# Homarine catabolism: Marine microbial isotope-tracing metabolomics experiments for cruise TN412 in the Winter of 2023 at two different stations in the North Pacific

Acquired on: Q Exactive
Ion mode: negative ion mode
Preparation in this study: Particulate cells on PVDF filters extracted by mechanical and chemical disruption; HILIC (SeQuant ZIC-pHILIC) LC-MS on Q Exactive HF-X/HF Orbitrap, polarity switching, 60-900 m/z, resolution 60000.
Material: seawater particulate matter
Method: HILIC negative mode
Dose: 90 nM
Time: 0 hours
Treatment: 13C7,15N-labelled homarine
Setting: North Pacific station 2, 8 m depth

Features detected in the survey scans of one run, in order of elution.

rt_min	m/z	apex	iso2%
3.67	104.024	1.0e5	-
3.67	117.020	6.9e4	-
3.67	196.910	6.0e4	-
3.67	199.073	5.9e4	-
3.67	176.057	5.8e4	-
3.67	68.024	5.2e4	-
3.67	123.019	5.1e4	-
3.67	189.089	5.1e4	-
3.67	176.093	4.9e4	-
3.67	133.991	4.5e4	-
3.69	61.017	3.2e5	-
3.69	162.078	1.5e5	-
3.69	190.073	1.4e5	-
3.69	85.040	5.6e4	-
3.69	212.017	5.5e4	-
3.69	137.071	5.1e4	-
3.69	112.039	4.8e4	-
3.69	131.043	4.7e4	-
3.72	80.964	4.4e5	-
3.72	112.998	5.3e4	-
3.72	171.138	4.7e4	-
3.72	74.993	4.7e4	-
3.74	367.882	5.4e4	-
3.74	268.925	4.7e4	-
3.75	87.044	3.7e5	-
3.77	101.060	1.8e5	-
3.77	114.935	5.7e4	-
3.78	184.007	7.1e4	-
3.81	116.927	4.8e5	-
3.81	337.906	6.9e4	-
3.83	110.024	4.8e4	-
3.83	95.975	4.6e4	-
3.84	164.046	4.6e4	-
3.86	61.036	6.7e4	-
3.86	473.283	4.7e4	-
3.87	347.886	6.5e4	-
3.87	129.055	6.0e4	-
3.90	61.002	2.7e5	-
3.90	612.797	5.1e4	-
3.90	72.008	5.0e4	-
3.93	293.176	6.8e4	-
3.93	283.630	4.5e4	-
3.95	61.027	8.4e4	-
3.95	131.043	5.0e4	-
3.98	61.017	2.2e5	-
4.00	136.990	5.8e4	-
4.00	134.046	5.7e4	-
4.01	61.017	3.7e5	-
4.01	194.905	4.7e4	-
4.01	272.019	4.6e4	-
4.01	146.054	4.4e4	-
4.01	212.236	4.4e4	-
4.03	148.112	6.2e4	-
4.06	100.039	1.1e5	-
4.06	93.045	1.1e5	-
4.06	137.046	7.3e4	-
4.06	119.035	6.9e4	-
4.06	243.100	4.7e4	-
4.10	61.017	2.1e5	-
4.10	211.912	6.4e4	-
4.12	61.001	2.2e5	-
4.12	61.036	7.0e4	-
4.13	144.056	2.1e5	-
4.13	137.035	1.7e5	-
4.13	367.882	5.3e4	-
4.13	114.935	5.2e4	-
4.13	179.057	4.7e4	-
4.13	201.089	4.6e4	-
4.15	249.098	5.6e4	-
4.16	151.039	5.3e4	-
4.16	61.004	5.2e4	-
4.19	61.027	7.2e4	-
4.21	87.044	3.5e5	-
4.23	85.040	6.3e4	-
4.23	155.035	4.6e4	-
4.24	61.001	3.2e5	-
4.24	377.983	5.8e4	-
4.29	114.935	6.3e4	-
4.30	76.969	2.9e5	-
4.30	74.992	4.5e4	-
4.35	141.001	1.0e5	-
4.38	137.054	5.5e4	-
4.38	197.083	4.7e4	-
4.39	241.084	5.5e4	-
4.39	255.100	5.3e4	-
4.39	151.050	4.9e4	-
4.39	110.024	4.5e4	-
4.39	64.018	4.4e4	-
4.41	114.934	5.2e4	-
4.42	179.057	6.4e4	-
4.42	72.992	5.1e4	-
4.42	149.071	4.9e4	-
4.44	98.024	1.8e5	-
4.44	200.057	6.2e4	-
4.46	178.073	5.1e4	-
4.47	110.975	1.1e5	-
4.47	172.070	7.0e4	-
4.47	193.073	6.2e4	-
4.47	122.054	5.8e4	-
4.47	151.070	5.0e4	-
4.47	184.007	4.7e4	-
4.47	110.071	4.4e4	-
4.49	123.055	5.4e5	-
4.49	118.040	5.2e5	-
4.49	131.035	5.2e5	-
4.49	89.013	2.3e5	-
4.49	116.024	2.3e5	-
4.49	93.008	1.8e5	-
4.49	119.060	1.8e5	-
4.49	135.055	1.6e5	-
4.49	213.089	1.6e5	-
4.49	158.046	1.5e5	-
4.49	174.067	1.2e5	-
4.49	227.105	7.6e4	-
4.49	166.061	7.5e4	-
4.49	189.089	6.3e4	-
4.49	149.054	6.1e4	-
4.49	506.833	5.7e4	-
4.49	251.105	5.5e4	-
4.49	115.050	5.4e4	-
4.49	152.082	5.0e4	-
4.49	134.054	4.9e4	-
4.50	76.987	3.0e5	-
4.50	230.105	8.9e4	-
4.50	73.016	8.3e4	-
4.50	85.040	7.0e4	-
4.50	242.105	7.0e4	-
4.50	229.084	6.9e4	-
4.50	126.030	6.1e4	-
4.50	159.030	5.8e4	-
4.50	93.028	5.6e4	-
4.50	176.093	5.2e4	-
4.50	158.035	4.9e4	-
4.50	252.100	4.5e4	-
4.52	179.093	4.5e4	-
4.52	158.054	4.4e4	-
4.53	223.073	5.4e4	-
4.53	473.283	5.0e4	-
4.53	180.077	4.6e4	-
4.55	148.112	4.8e4	-
4.55	175.098	4.6e4	-
4.56	199.062	4.7e4	-
4.56	74.993	4.7e4	-
4.58	84.950	1.4e5	-
4.59	119.048	6.6e4	-
4.61	137.071	5.8e4	-
4.62	82.953	3.6e5	-
4.62	171.138	5.2e4	-
4.64	122.024	9.8e4	-
4.65	212.017	4.9e4	-
4.67	194.905	4.5e4	-
4.69	61.037	5.1e4	-
4.69	257.115	4.6e4	-
4.70	134.046	1.0e5	-
4.72	103.039	1.0e5	-
4.73	141.001	1.1e5	-
4.73	112.984	5.4e4	-
4.73	72.992	5.0e4	-
4.75	93.033	3.0e5	-
4.78	114.934	4.6e4	-
4.78	199.170	4.5e4	-
4.79	283.264	3.9e5	-
4.79	135.944	1.6e5	-
4.79	61.027	6.6e4	-
4.79	146.024	4.4e4	-
4.81	155.001	9.7e4	-
4.84	114.935	6.6e4	-
4.85	256.236	1.2e5	-
4.85	119.035	9.1e4	-
4.85	125.071	7.5e4	-
4.87	61.004	7.6e4	-
4.87	377.983	5.3e4	-
4.88	200.057	7.6e4	-
4.88	158.035	6.8e4	-
4.88	170.046	5.8e4	-
4.88	252.100	5.7e4	-
4.91	134.046	4.3e5	-
4.93	61.036	8.8e4	-
4.93	61.027	7.3e4	-
4.93	147.055	6.3e4	-
4.93	61.004	5.5e4	-
4.93	120.043	4.6e4	-
4.93	179.093	4.4e4	-
4.95	215.009	5.8e4	-
4.95	170.072	5.4e4	-
4.95	215.105	5.3e4	-
4.96	192.089	6.2e4	-
4.96	114.935	5.8e4	-
4.98	184.007	4.6e4	-
4.99	108.056	2.9e5	-
4.99	119.060	2.2e5	-
4.99	203.093	1.1e5	-
4.99	267.100	6.8e4	-
4.99	255.100	6.3e4	-
4.99	122.054	6.1e4	-
4.99	143.082	4.9e4	-
4.99	110.071	4.7e4	-
4.99	108.032	4.7e4	-
5.01	87.008	8.7e4	-
5.01	147.030	8.2e4	-
5.02	95.024	4.9e5	-
5.02	122.035	4.5e5	-
5.02	122.071	1.2e5	-
5.02	79.029	1.2e5	-
5.02	100.039	1.2e5	-
5.02	64.018	6.0e4	-
5.02	129.045	6.0e4	-
5.04	111.055	5.0e5	-
5.04	65.997	4.7e5	-
5.04	138.066	4.0e5	-
5.04	107.024	3.7e5	-
5.04	97.040	3.1e5	-
5.04	135.067	2.9e5	-
5.04	108.019	2.5e5	-
5.04	69.008	2.2e5	-
5.04	165.077	1.8e5	-
5.04	84.044	1.8e5	-
5.04	125.035	1.7e5	-
5.04	135.055	1.7e5	-
5.04	123.067	1.7e5	-
5.04	84.019	1.4e5	-
5.04	135.030	1.3e5	-
5.04	191.057	8.9e4	-
5.04	178.062	6.3e4	-
5.04	149.054	6.3e4	-
5.04	131.060	5.9e4	-
5.04	99.055	5.7e4	-
5.04	180.077	5.6e4	-
5.04	64.005	5.3e4	-
5.04	199.062	4.9e4	-
5.04	148.070	4.9e4	-
5.05	146.024	5.0e4	-
5.08	156.056	1.5e5	-
5.08	137.054	4.4e4	-
5.10	108.044	5.5e4	-
5.10	73.016	5.3e4	-
5.11	187.098	5.5e4	-
5.11	97.003	5.1e4	-
5.13	115.039	9.3e4	-
5.14	87.044	3.8e5	-
5.16	141.066	5.1e4	-
5.17	118.040	4.5e5	-
5.17	115.075	1.7e5	-
5.17	269.116	4.4e4	-
5.19	251.105	4.5e4	-
5.21	135.050	6.1e4	-
5.22	239.140	5.3e4	-
5.24	142.040	1.2e5	-
5.24	61.027	6.3e4	-
5.24	176.093	5.8e4	-
5.24	101.023	4.8e4	-
5.24	249.098	4.5e4	-
5.25	199.170	5.1e4	-
5.30	284.268	9.6e4	-
5.30	114.935	5.0e4	-
5.31	93.000	2.1e5	-
5.31	61.017	1.2e5	-
5.31	182.047	4.8e4	-
5.33	113.035	1.3e5	-
5.33	138.030	9.1e4	-
5.33	158.035	5.9e4	-
5.33	74.990	5.4e4	-
5.33	66.017	5.3e4	-
5.33	215.068	4.4e4	-
5.34	135.055	1.9e5	-
5.34	146.035	1.6e5	-
5.34	107.060	5.5e4	-
5.34	64.018	4.9e4	-
5.34	120.043	4.5e4	-
5.34	178.081	4.5e4	-
5.37	114.935	5.8e4	-
5.39	97.003	4.7e4	-
5.39	135.038	4.4e4	-
5.40	357.062	8.6e4	-
5.42	272.019	4.5e4	-
5.44	93.028	6.5e4	-
5.45	178.026	1.1e5	-
5.45	137.054	5.5e4	-
5.47	137.071	6.6e4	-
5.47	214.109	5.2e4	-
5.48	148.070	4.7e4	-
5.50	162.078	2.3e5	-
5.50	190.073	1.7e5	-
5.50	117.045	1.2e5	-
5.50	140.046	1.0e5	-
5.50	207.066	1.0e5	-
5.50	150.030	7.9e4	-
5.50	159.030	7.1e4	-
5.50	170.072	7.0e4	-
5.50	242.105	6.8e4	-
5.50	154.061	6.7e4	-
5.50	222.078	6.5e4	-
5.50	199.062	6.3e4	-
5.50	215.094	6.3e4	-
5.50	129.045	5.0e4	-
5.50	160.087	4.7e4	-
5.50	160.070	4.6e4	-
5.51	61.001	4.1e5	-
5.51	187.073	8.0e4	-
5.51	238.128	6.7e4	-
5.51	72.992	6.7e4	-
5.51	132.019	5.4e4	-
5.51	473.283	4.5e4	-
5.53	293.176	6.0e4	-
5.54	111.019	2.0e5	-
5.54	98.024	1.9e5	-
5.54	148.062	1.8e5	-
5.54	119.024	1.7e5	-
5.54	152.046	1.4e5	-
5.54	137.046	1.1e5	-
5.54	127.050	1.0e5	-
5.54	85.040	8.1e4	-
5.54	112.050	8.1e4	-
5.54	151.050	7.7e4	-
5.54	164.057	7.6e4	-
5.54	123.030	7.2e4	-
5.54	126.030	6.6e4	-
5.54	189.089	6.6e4	-
5.54	100.003	6.1e4	-
5.54	110.024	6.0e4	-
5.54	205.073	5.5e4	-
5.54	176.046	5.4e4	-
5.54	152.082	5.3e4	-
5.54	96.044	5.3e4	-
5.54	61.027	5.1e4	-
5.54	217.084	5.1e4	-
5.56	147.030	9.0e4	-
5.62	143.035	8.1e4	-
5.62	224.094	6.1e4	-
5.62	132.039	5.9e4	-
5.62	197.083	5.9e4	-
5.62	119.043	5.2e4	-
5.62	226.085	4.5e4	-
5.63	164.082	1.3e5	-
5.63	61.036	6.7e4	-
5.63	61.004	5.6e4	-
5.63	187.098	5.4e4	-
5.63	226.073	5.0e4	-
5.65	108.019	2.5e5	-
5.65	99.019	2.4e5	-
5.65	218.104	7.4e4	-
5.65	112.039	6.2e4	-
5.65	172.051	5.7e4	-
5.65	114.935	4.8e4	-
5.66	110.035	5.5e5	-
5.66	147.067	5.3e5	-
5.66	124.051	5.1e5	-
5.66	186.078	4.4e5	-
5.66	96.056	4.0e5	-
5.66	146.071	3.4e5	-
5.66	144.056	3.1e5	-
5.66	67.029	3.1e5	-
5.66	108.056	3.1e5	-
5.66	172.062	3.0e5	-
5.66	189.078	2.9e5	-
5.66	149.046	2.6e5	-
5.66	93.008	2.5e5	-
5.66	135.055	1.8e5	-
5.66	133.059	1.6e5	-
5.66	104.024	1.5e5	-
5.66	213.089	1.5e5	-
5.66	184.062	1.5e5	-
5.66	188.057	1.3e5	-
5.66	98.035	1.3e5	-
5.66	183.067	1.3e5	-
5.66	117.020	1.2e5	-
5.66	134.059	1.1e5	-
5.66	149.082	8.7e4	-
5.66	193.073	7.8e4	-
5.66	241.084	7.5e4	-
5.66	134.054	6.3e4	-
5.66	139.062	6.1e4	-
5.66	80.024	6.1e4	-
5.66	180.077	5.6e4	-
5.66	179.093	5.0e4	-
5.66	158.054	5.0e4	-
5.66	115.039	4.8e4	-
5.68	76.987	3.5e5	-
5.68	74.024	1.5e5	-
5.68	115.029	1.4e5	-
5.68	196.062	1.2e5	-
5.68	61.998	9.2e4	-
5.68	164.065	6.5e4	-
5.68	170.047	4.8e4	-
5.69	114.019	2.0e5	-
5.69	213.074	1.9e5	-
5.69	96.008	1.2e5	-
5.69	94.003	1.0e5	-
5.69	115.050	8.1e4	-
5.69	179.057	7.0e4	-
5.69	73.016	6.9e4	-
5.69	124.059	6.8e4	-
5.69	223.073	6.3e4	-
5.69	114.935	5.7e4	-
5.69	141.066	4.5e4	-
5.71	273.917	4.9e4	-
5.73	61.017	3.6e5	-
5.73	207.945	6.8e4	-
5.76	61.961	1.2e5	-
5.76	76.003	7.1e4	-
